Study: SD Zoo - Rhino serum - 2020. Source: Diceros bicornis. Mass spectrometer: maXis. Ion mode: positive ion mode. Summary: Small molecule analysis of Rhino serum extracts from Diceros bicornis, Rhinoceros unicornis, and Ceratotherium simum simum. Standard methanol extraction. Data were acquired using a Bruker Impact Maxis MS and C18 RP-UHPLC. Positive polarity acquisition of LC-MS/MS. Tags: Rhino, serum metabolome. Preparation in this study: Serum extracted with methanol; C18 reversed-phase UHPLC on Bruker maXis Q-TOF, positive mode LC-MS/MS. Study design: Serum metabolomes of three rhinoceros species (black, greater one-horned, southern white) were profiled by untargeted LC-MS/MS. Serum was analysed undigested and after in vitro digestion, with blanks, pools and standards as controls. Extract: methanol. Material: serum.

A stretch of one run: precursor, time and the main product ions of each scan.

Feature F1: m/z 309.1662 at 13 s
84.0782/3
114.8947/5
118.0876/9
119.0919/3
126.0559/2
130.0872/5
144.0677/3
158.9229/3
164.9292/2
174.8956/17
176.8944/3
180.9015/4
180.9748/4
196.8790/49
212.8524/100
214.8478/3
225.1188/3
242.9656/3
256.1176/2

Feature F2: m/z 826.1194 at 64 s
188.0716/40
189.0780/4
205.0989/9
622.0286/100
623.0292/17
643.9995/5

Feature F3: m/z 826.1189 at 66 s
146.0596/3
188.0704/29
189.0744/6
205.0983/20
227.0732/2
539.9988/3
622.0284/100
623.0296/11
624.0439/3

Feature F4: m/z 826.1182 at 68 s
146.0601/5
188.0711/26
189.0713/5
205.0979/14
206.1050/6
622.0278/100
623.0347/11

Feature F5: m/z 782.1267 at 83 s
144.0818/100
145.0845/13
161.1077/19
162.1101/4
622.0311/21
623.0391/4

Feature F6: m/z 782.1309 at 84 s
144.0819/100
145.0849/10
161.1086/20
162.1114/5
622.0282/16
623.0399/4

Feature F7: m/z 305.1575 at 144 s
109.0656/3
127.0755/3
130.0671/16
137.0610/8
157.0756/5
158.0595/11
175.0842/11
185.1172/3
203.0868/3
287.1346/4
289.1710/3
305.1566/100

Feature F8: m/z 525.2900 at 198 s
84.0809/4
128.0710/4
147.0461/4
275.0987/3
279.0803/5
279.1244/4
279.1681/3
281.1052/6
281.1322/5
283.1212/3
283.1525/3
285.1267/5
292.0648/3
295.1564/3
301.0673/3
301.1301/4
302.0789/4
315.1152/3
316.1381/3
317.1295/4
319.1446/6
326.1116/3
337.0833/3
338.1566/3
353.1098/3
509.2852/4
523.2940/4
525.2882/100

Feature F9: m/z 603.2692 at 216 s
227.0601/24
245.0705/39
246.0743/5
263.0807/60
264.0851/6
281.0899/3
415.1649/100
416.1682/22
417.1700/4
433.1759/5

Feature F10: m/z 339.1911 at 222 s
121.0648/2
124.0772/3
126.0913/2
136.0764/34
137.0769/2
164.0713/100
165.0490/2
165.0736/6
182.0819/14

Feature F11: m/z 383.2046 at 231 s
109.0670/5
119.0843/9
121.0651/5
123.0431/10
123.0790/5
123.1203/5
135.1200/5
136.0696/5
137.0604/4
149.0622/8
163.0740/4
171.1183/5
185.0948/5
195.1006/5
245.0600/4
276.1671/4
305.1963/4
307.2092/4
313.1484/5
325.1157/5
363.2224/6
365.1926/7
367.2069/5
380.2505/5
381.1192/4
381.1882/10
381.2398/9
383.2051/100

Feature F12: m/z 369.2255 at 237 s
93.0727/1
107.0850/3
123.0803/2
131.0854/2
141.0995/2
145.0997/2
146.0961/2
147.1170/4
157.1032/3
163.1108/2
193.0999/2
194.0867/3
194.1166/2
196.1030/2
239.1772/2
248.1651/3
250.1806/2
255.1742/2
259.0856/4
267.1095/2
277.1023/2
285.0718/2
311.0988/3
349.2525/2
351.2050/2
352.2422/2
367.2102/52
369.2252/100

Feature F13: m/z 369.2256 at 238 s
123.0799/3
133.1007/4
152.0706/3
154.0854/3
159.1175/3
161.0995/3
162.0614/3
173.1338/3
181.0875/3
181.1224/3
187.1138/3
203.0570/3
229.1302/3
255.0913/3
255.1745/7
259.0901/3
263.0785/3
279.0634/3
287.0394/5
291.0668/5
323.0977/3
349.1941/3
350.1721/3
351.2256/4
352.2440/3
353.2429/4
367.2083/80
369.2250/100

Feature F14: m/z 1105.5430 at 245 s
129.0577/16
141.0191/14
147.0659/18
159.0308/16
177.1664/15
189.1642/18
203.1819/10
215.1830/10
217.1245/10
217.1965/10
221.1931/10
233.1555/15
243.0883/10
291.1965/13
321.0812/12
395.2966/12
407.3350/13
413.3137/10
435.3213/29
441.3459/13
453.3365/100
454.3404/38
455.3505/17
471.3451/86
472.3524/36
473.3552/11
611.3650/11
629.3639/14

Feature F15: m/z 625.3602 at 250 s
331.9536/2
344.1746/3
393.9706/3
455.9875/2
468.2504/8
469.2545/3
475.9948/3
477.9910/4
540.0073/11
541.0090/3
558.0166/4
593.3353/6
594.3388/2
622.0293/100
623.0323/26

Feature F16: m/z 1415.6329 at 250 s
85.0283/13
115.0396/14
129.0566/24
133.0499/36
145.0505/36
147.0655/60
163.0595/50
225.0745/17
243.0881/48
255.0902/15
259.0807/22
261.0980/21
265.0890/16
273.0984/30
279.1092/100
280.1122/19
295.1025/69
309.1211/79
310.1242/18
325.1130/49
441.1616/29
455.3162/33
471.1723/26
473.3269/88
474.3319/30
501.3232/29
519.3327/15
665.3936/14

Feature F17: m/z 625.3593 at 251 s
344.1742/4
393.9719/3
415.9737/2
455.9893/2
468.2501/12
469.2555/3
475.9954/3
477.9918/6
540.0067/12
541.0092/3
558.0178/4
593.3333/9
594.3360/4
622.0291/100
623.0319/24

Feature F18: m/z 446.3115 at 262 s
107.0495/11
110.0739/7
112.0782/5
117.0707/5
121.0649/8
126.0919/10
133.0637/9
133.1012/7
135.1172/5
136.0630/58
137.0466/12
137.0643/8
142.0874/36
145.0667/6
151.0743/5
160.0977/100
161.0981/9
165.0913/5
241.0878/6
260.1869/9
288.0797/7
290.1068/8
332.2088/17
402.2771/21
415.1498/5
420.1564/6
427.3004/7
444.2791/8

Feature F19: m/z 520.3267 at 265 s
95.0860/5
119.0892/5
133.1017/4
145.0430/5
145.1038/5
147.1203/4
161.1331/3
171.1160/3
173.1313/4
187.1482/7
207.1407/3
275.1970/4
307.1570/3
311.0974/3
313.0711/3
338.2219/3
377.2857/4
384.2529/3
420.2740/7
421.2847/3
431.3682/4
478.3183/6
485.3242/3
503.3025/5
517.3124/8
518.2775/6
518.3163/5
520.3269/100

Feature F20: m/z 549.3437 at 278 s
299.1760/44
300.1838/100
301.1871/21
302.1900/3
424.2614/17
425.2674/22
426.2733/5
549.3438/35

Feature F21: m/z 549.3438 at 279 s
285.1594/2
299.1761/52
300.1837/100
301.1877/23
302.1929/2
424.2595/14
425.2671/26
426.2699/8
547.3536/4
549.3436/34

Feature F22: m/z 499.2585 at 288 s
213.0818/2
231.0936/3
251.0946/7
269.1067/43
270.1114/5
287.1172/62
288.1206/8
305.1279/100
306.1318/12
307.1314/3
323.1396/9
499.2594/15

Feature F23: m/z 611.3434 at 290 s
108.0826/5
126.0896/2
150.0924/37
151.0973/5
166.0848/3
168.1025/100
169.1046/10
233.1663/4
273.1128/2
275.1770/49
276.1786/6
293.1864/66
294.1897/14
351.2168/2
611.3425/4

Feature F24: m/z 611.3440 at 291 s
108.0810/9
123.0482/4
126.0922/4
135.0804/3
147.1163/3
150.0926/35
155.0856/3
166.0871/3
168.1027/100
169.1043/6
233.1656/5
235.1316/3
275.1765/32
276.1814/8
288.1489/3
291.1993/4
293.1390/5
293.1873/58
294.1891/11
301.1549/3
302.1697/3
309.1327/5
324.1998/4
403.1988/3
595.3312/3
608.3616/4
609.3295/3
611.3414/7

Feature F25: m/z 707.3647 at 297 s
173.1327/3
290.1034/9
291.1076/4
343.1650/4
349.1992/3
351.2140/3
379.1642/3
395.2011/3
397.1765/11
421.1766/3
439.1864/10
440.1853/5
457.1986/16
458.2054/5
470.2656/3
504.2541/4
522.2643/4
523.2651/3
546.2619/4
564.2719/10
565.2762/4
580.2676/4
582.2819/37
583.2822/14
584.2898/3
595.3549/5
689.3448/4
707.3669/100

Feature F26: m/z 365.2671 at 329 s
131.0868/6
137.0583/10
159.1172/6
167.0779/7
237.1108/7
251.0960/7
307.1589/11
363.2583/10
365.2672/100

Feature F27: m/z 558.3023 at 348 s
69.0709/3
86.0602/4
112.0786/4
122.0583/6
123.0429/6
123.0630/3
133.1036/3
140.0704/9
158.0817/45
176.0915/24
195.1050/3
197.0814/3
201.1627/4
211.2097/4
220.0366/9
237.1114/5
285.2432/100
286.2484/21
287.2510/3
294.0699/6
486.2531/8
501.2840/4
504.2736/15
505.2772/5
523.2983/3
555.2643/5
555.3588/4
556.2527/7

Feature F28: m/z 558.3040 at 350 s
122.0624/11
123.0424/6
137.0598/7
140.0711/12
158.0829/30
161.0971/7
161.1333/6
176.0903/17
181.0841/12
195.1042/7
220.0373/7
221.1145/8
267.1250/7
276.0664/8
285.2446/100
286.2446/16
294.0749/9
325.1797/6
326.1736/7
351.1780/10
486.2606/13
504.2751/10
537.2641/9
555.2744/8
556.2686/9
556.3242/7
556.3724/9
558.2963/6

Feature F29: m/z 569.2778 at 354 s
119.0863/2
122.0612/4
123.0412/2
137.1303/1
140.0679/1
152.0710/2
158.0812/3
188.0934/4
193.0920/1
211.0949/1
220.0387/3
223.0941/1
237.1064/1
276.0638/2
297.2409/1
299.2597/11
300.2643/2
488.2740/3
496.2563/1
509.2628/1
518.2818/2
523.2341/3
524.2433/2
535.2439/1
541.2781/2
567.2689/4
567.3378/2
569.2764/100

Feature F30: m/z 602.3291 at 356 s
122.0628/8
140.0747/8
152.0730/8
181.0840/5
188.0935/31
189.0966/8
193.0819/4
204.0900/5
206.1044/5
220.0356/9
237.1091/4
285.1343/4
294.0749/6
299.1831/4
299.2597/100
300.2625/24
375.2528/8
500.2836/14
501.2756/6
502.2716/5
518.2881/35
519.2919/8
548.2988/4
566.3184/7
599.2900/5
599.4044/4
600.3143/5
600.4161/4
